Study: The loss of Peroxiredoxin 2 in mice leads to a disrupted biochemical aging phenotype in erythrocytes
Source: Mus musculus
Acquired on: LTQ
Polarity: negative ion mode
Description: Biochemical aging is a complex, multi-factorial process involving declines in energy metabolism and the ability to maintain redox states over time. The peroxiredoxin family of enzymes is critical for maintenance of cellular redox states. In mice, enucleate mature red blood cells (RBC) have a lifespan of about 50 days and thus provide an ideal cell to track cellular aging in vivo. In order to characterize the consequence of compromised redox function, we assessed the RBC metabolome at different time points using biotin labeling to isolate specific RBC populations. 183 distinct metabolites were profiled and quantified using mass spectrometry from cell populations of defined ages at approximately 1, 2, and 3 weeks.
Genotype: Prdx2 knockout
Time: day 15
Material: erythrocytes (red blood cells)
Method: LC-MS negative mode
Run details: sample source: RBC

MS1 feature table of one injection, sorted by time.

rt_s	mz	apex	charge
133	244.4	1.5e3	-
133	250.3	1.2e3	-
133	329.0	1.1e3	-
133	417.2	1.6e3	-
133	330.0	1.2e3	-
133	381.1	1.2e3	-
134	193.0	1.9e3	-
134	215.1	1.5e3	-
134	270.5	1.1e3	-
134	192.1	7.2e3	-
135	784.3	2.4e3	-
135	274.9	9.7e2	-
135	156.2	1.6e3	-
136	191.1	3.2e3	-
136	373.4	9.3e2	-
138	244.3	1.4e3	-
138	350.2	1.1e3	-
138	250.8	1.9e3	1
138	298.4	1.0e3	-
139	328.6	1.4e3	-
139	282.4	1.1e3	-
140	391.1	4.0e3	1
140	330.5	1.6e3	1
141	251.0	1.6e3	-
141	202.3	1.1e3	-
141	278.5	1.1e3	-
142	383.3	5.8e3	-
142	197.0	2.0e3	-
142	314.6	1.0e3	-
143	247.0	1.2e3	-
143	120.4	2.5e3	-
144	144.4	3.1e3	-
145	267.1	1.3e3	-
146	242.3	1.2e3	-
146	476.1	1.4e3	-
146	210.1	1.2e3	-
147	238.1	3.2e3	-
147	206.2	3.0e3	-
147	239.1	1.2e3	-
147	192.5	9.1e2	-
148	363.6	1.0e3	-
149	144.3	2.8e3	-
149	228.3	2.3e3	-
149	417.2	1.5e3	1
149	418.5	9.3e2	-
149	120.4	2.3e3	-
149	250.2	1.5e3	-
150	272.2	1.3e3	-
150	236.2	9.4e2	-
150	126.2	8.2e3	-
150	222.3	1.2e3	-
150	274.9	1.1e3	-
150	329.2	9.4e2	-
151	328.3	1.3e3	-
151	312.6	1.2e3	-
151	249.2	1.6e3	-
151	242.5	1.3e3	-
151	252.6	1.2e3	-
152	427.2	7.1e3	1
152	372.7	1.1e3	-
152	432.9	9.1e2	1
153	148.2	3.0e3	-
153	237.1	1.6e3	-
153	266.5	1.3e3	-
153	245.8	1.1e3	-
153	250.4	2.5e3	-
153	264.2	1.2e3	-
153	216.1	9.6e2	-
155	279.2	1.4e3	-
156	356.9	1.7e3	1
156	440.1	1.1e3	-
156	328.8	9.9e2	-
156	456.5	9.1e2	-
157	418.4	1.2e3	-
157	244.4	1.4e3	-
157	238.1	1.1e3	-
157	267.1	9.9e2	-
158	313.0	9.2e2	-
158	389.1	3.3e3	1
158	266.3	1.2e3	-
159	160.3	1.4e3	-
159	272.4	1.0e3	-
159	194.1	2.0e3	-
159	373.0	1.2e3	-
160	226.4	1.5e3	-
160	286.7	3.9e3	1
160	225.1	3.1e3	-
160	378.9	1.3e3	-
160	301.0	1.2e3	-
161	471.2	6.0e3	1
161	373.5	9.2e2	-
162	327.7	1.3e3	-
162	440.4	1.2e3	-
162	271.3	1.8e3	-
162	417.3	1.4e3	-
162	144.4	3.6e3	-
162	206.1	1.1e3	-
163	187.1	4.2e3	-
163	328.7	1.4e3	-
163	282.4	1.0e3	-
163	160.1	9.9e2	-
163	272.8	9.6e2	-
163	418.5	1.1e3	1
163	243.3	1.0e3	-
164	203.0	2.3e3	-
164	265.1	1.1e3	-
164	247.0	1.0e3	-
165	371.0	1.0e3	-
165	238.1	2.8e3	-
165	228.2	1.9e3	-
165	239.1	1.4e3	-
165	367.0	1.3e3	-
165	482.0	9.7e2	-
166	207.0	1.8e3	-
166	334.6	2.3e3	-
166	460.1	2.0e3	-
166	363.5	1.0e3	-
167	350.6	1.2e3	-
167	482.6	9.5e2	-
167	178.1	1.3e4	-
167	177.2	5.3e3	-
167	250.8	3.1e3	1
167	176.2	1.8e3	-
168	228.9	7.9e3	-
168	418.3	1.1e3	-
168	258.6	9.3e2	-
168	191.1	3.3e3	-
168	110.2	9.7e2	-
169	246.3	1.9e3	-
169	312.5	1.7e3	-
169	417.2	1.0e3	-
169	515.3	6.2e3	1
169	400.9	9.3e2	-
170	413.2	4.8e3	1
170	412.3	1.0e3	-
170	435.3	9.6e2	-
170	474.1	9.2e2	-
170	372.6	1.1e3	-
171	373.5	1.2e3	-
171	160.0	1.1e3	-
171	518.4	9.5e2	-
172	250.3	1.7e3	-
172	210.5	1.1e3	-
172	144.3	3.4e3	-
173	120.4	4.1e3	-
173	270.2	3.1e3	-
173	639.9	2.3e3	-
173	468.8	1.4e3	-
173	819.5	1.0e3	-
173	300.5	9.2e2	-
173	284.1	5.4e3	-
173	285.1	3.3e3	-
173	272.2	2.2e3	-
173	249.2	2.1e3	-
173	248.2	1.3e3	-
173	296.2	1.2e3	-
173	321.6	9.4e2	-
174	236.0	1.1e4	1
174	234.0	1.1e4	-
174	419.1	1.0e4	1
174	243.2	9.2e3	-
174	421.1	7.5e3	1
174	257.6	5.4e3	-
174	215.2	4.0e3	-
174	235.2	3.4e3	-
174	223.1	3.2e3	-
174	310.2	1.8e3	-
174	224.2	1.8e3	-
174	140.2	1.4e3	-
174	210.1	1.4e3	-
174	368.0	1.3e3	-
174	495.1	1.2e3	-
174	357.1	1.1e3	-
174	323.0	1.0e3	-
174	437.1	1.0e3	-
174	451.1	9.5e2	-
174	818.7	2.7e3	-
174	642.0	2.6e3	1
174	440.5	2.5e3	-
174	217.1	2.0e3	-
174	821.0	1.9e3	-
174	822.8	1.8e3	-
174	263.4	1.3e3	-
174	311.4	1.3e3	-
174	496.3	1.2e3	-
174	222.3	1.1e3	-
175	281.8	1.1e4	-
175	216.2	1.7e3	-
175	218.2	1.6e3	-
175	640.8	1.6e3	-
175	385.1	1.2e3	-
176	502.5	1.6e3	-
176	193.1	1.5e3	-
176	178.1	8.5e3	-
176	365.6	2.1e3	-
176	559.3	4.7e3	-
176	413.2	2.6e3	1
176	191.2	1.8e3	-
176	222.8	1.5e3	-
177	241.1	3.4e3	-
177	333.1	1.3e3	-
177	297.1	6.9e3	1
177	381.0	1.2e3	-
178	418.4	1.2e3	-
178	608.0	9.9e2	-
179	286.6	1.2e3	-
179	494.8	9.6e2	-
180	189.2	4.4e3	-
180	350.4	1.3e3	-
180	120.4	2.9e3	-
180	329.6	1.2e3	-
181	265.0	1.1e3	-
181	252.0	1.0e3	-
181	356.6	1.7e3	-
182	440.5	1.3e3	-
182	416.8	9.9e2	-
182	350.8	9.2e2	-
182	268.2	3.3e3	-
182	433.8	1.0e3	-
182	272.9	9.9e2	-
183	228.9	8.7e3	-
183	378.6	1.4e3	-
183	274.9	1.3e3	-
183	416.3	1.0e3	-
183	603.4	3.5e3	1
183	334.6	2.3e3	1
184	312.6	1.9e3	-
184	267.1	1.6e3	-
184	502.3	1.1e3	-
184	328.5	1.1e3	-
184	440.0	1.2e3	-
185	250.7	4.1e3	-
185	345.6	1.0e3	-
185	372.8	9.9e2	-
185	365.1	9.5e2	-
185	202.3	3.0e3	-
185	313.2	1.1e3	-
186	462.2	5.9e3	-
186	278.3	9.1e2	-
186	228.1	7.0e3	-
186	312.2	1.7e3	-
186	310.1	9.1e2	-
186	445.0	9.1e2	-
187	385.2	1.8e3	-
187	341.3	1.3e3	-
187	325.8	5.8e3	-
187	327.9	4.8e3	-
187	311.2	2.8e3	-
187	508.3	1.7e3	-
187	279.3	1.6e3	-
187	301.1	1.5e3	-
187	260.1	1.0e3	-
187	777.8	9.6e2	-
187	594.6	9.3e2	-
188	287.7	8.0e3	1
188	509.0	7.4e3	1
188	511.0	3.6e3	1
188	507.0	3.4e3	-
188	280.0	2.8e3	-
188	775.7	2.3e3	1
188	278.0	2.1e3	-
188	773.7	1.5e3	-
188	331.7	1.3e3	-
188	412.0	1.2e3	-
188	259.1	1.1e3	-
188	251.2	1.0e3	-
188	305.0	7.7e3	-
188	289.8	5.2e3	-
188	327.0	2.4e3	-
188	291.0	2.2e3	-
188	429.1	1.1e3	-
189	316.7	2.9e3	-
189	592.5	1.7e3	-
189	411.6	1.5e3	-
189	206.2	1.0e3	-
189	428.0	9.6e2	-
189	647.4	4.6e3	-
189	196.1	1.4e3	-
190	373.0	9.2e2	-
190	385.1	2.6e3	-
190	192.2	1.3e3	-
190	386.1	1.3e3	-
191	206.8	1.6e3	-
191	268.2	1.5e3	-
191	216.2	1.0e3	-
191	518.6	9.1e2	-
192	286.8	1.1e3	-
192	539.9	1.1e3	-
192	465.1	1.0e3	-
192	280.5	9.6e2	-
192	439.4	9.6e2	-
192	341.0	9.1e2	-
193	462.2	9.5e3	1
193	440.3	1.1e3	-
194	316.9	4.8e3	-
194	501.2	1.0e3	-
194	272.9	9.7e2	-
194	354.5	9.1e2	-
194	691.3	2.2e3	1
194	553.9	1.1e3	1
194	396.3	1.0e3	-
195	434.4	1.5e3	-
195	294.1	1.4e3	-
195	315.4	1.2e3	-
195	540.5	1.1e3	-
195	446.1	1.0e3	-
196	234.3	1.2e3	-
196	502.0	1.2e3	-
196	272.4	1.0e3	-
196	496.2	9.3e2	1
196	506.3	9.3e2	-
196	120.4	2.6e3	-
196	266.6	1.3e3	-
196	493.2	9.1e2	-
197	197.1	4.7e3	-
197	290.7	1.2e3	-
197	194.2	1.9e3	-
197	329.4	1.3e3	-
197	301.2	1.3e3	-
198	240.1	8.9e3	-
198	492.2	1.5e3	-
198	540.0	1.2e3	-
198	302.0	1.1e3	-
198	387.3	1.1e3	-
198	300.4	9.4e2	-
198	396.2	9.4e2	-
198	332.5	9.3e2	-
198	242.1	4.3e3	-
198	350.5	1.8e3	-
198	637.3	1.0e3	-
198	266.2	9.5e2	-
198	502.5	9.5e2	-
199	331.5	9.8e2	-
199	373.2	2.8e3	-
199	735.4	2.0e3	1
199	262.4	1.2e3	-
199	204.4	1.2e3	-
199	442.6	1.1e3	-
200	245.0	4.8e3	-
200	360.9	1.5e3	1
200	526.1	1.2e3	-
200	246.9	1.4e3	-
200	415.7	1.0e3	-
200	417.6	9.8e2	-
201	518.2	1.8e3	-
201	432.9	1.1e3	-
201	440.8	9.3e2	-
201	370.7	1.2e3	-
202	330.6	2.9e3	-
202	209.1	2.1e3	-
202	406.7	9.8e2	-
202	208.1	5.6e3	-
202	220.2	1.3e3	-
202	412.8	1.1e3	-
202	576.1	1.0e3	-
202	258.2	9.7e2	-
202	664.3	9.6e2	-
203	252.0	1.2e4	-
203	481.4	1.1e3	-
203	338.8	9.7e2	-
203	331.8	1.3e3	-
203	392.6	1.1e3	-
203	378.7	1.1e3	-
203	463.7	1.1e3	-
203	315.5	1.0e3	-
203	142.3	4.4e3	-
203	443.5	9.8e2	-
203	492.8	9.2e2	-
203	493.9	9.2e2	-
204	779.5	1.2e3	-
204	428.3	1.0e3	-
204	272.7	1.4e3	-
204	363.1	1.2e3	-
205	208.1	4.2e3	-
205	313.4	1.8e3	-
205	418.5	1.7e3	1
205	308.7	1.4e3	-
205	314.6	1.1e3	-
206	415.0	9.5e2	-
206	461.1	1.1e3	-
206	396.7	1.1e3	-
207	156.3	2.1e3	-
207	484.5	1.5e3	-
207	237.1	1.1e3	-
207	432.2	6.0e3	1
207	224.2	1.4e3	-
207	240.2	1.3e3	-
207	454.4	1.3e3	-
207	327.9	1.0e3	-
207	452.8	9.8e2	-
208	526.1	1.1e3	-
208	586.3	9.2e2	-
208	459.9	1.3e3	-
209	439.8	1.5e3	-
209	823.6	1.4e3	-
209	246.1	1.2e3	-
209	326.8	9.5e2	-
209	268.2	9.5e2	-
209	434.8	9.4e2	-
209	502.1	1.5e3	-
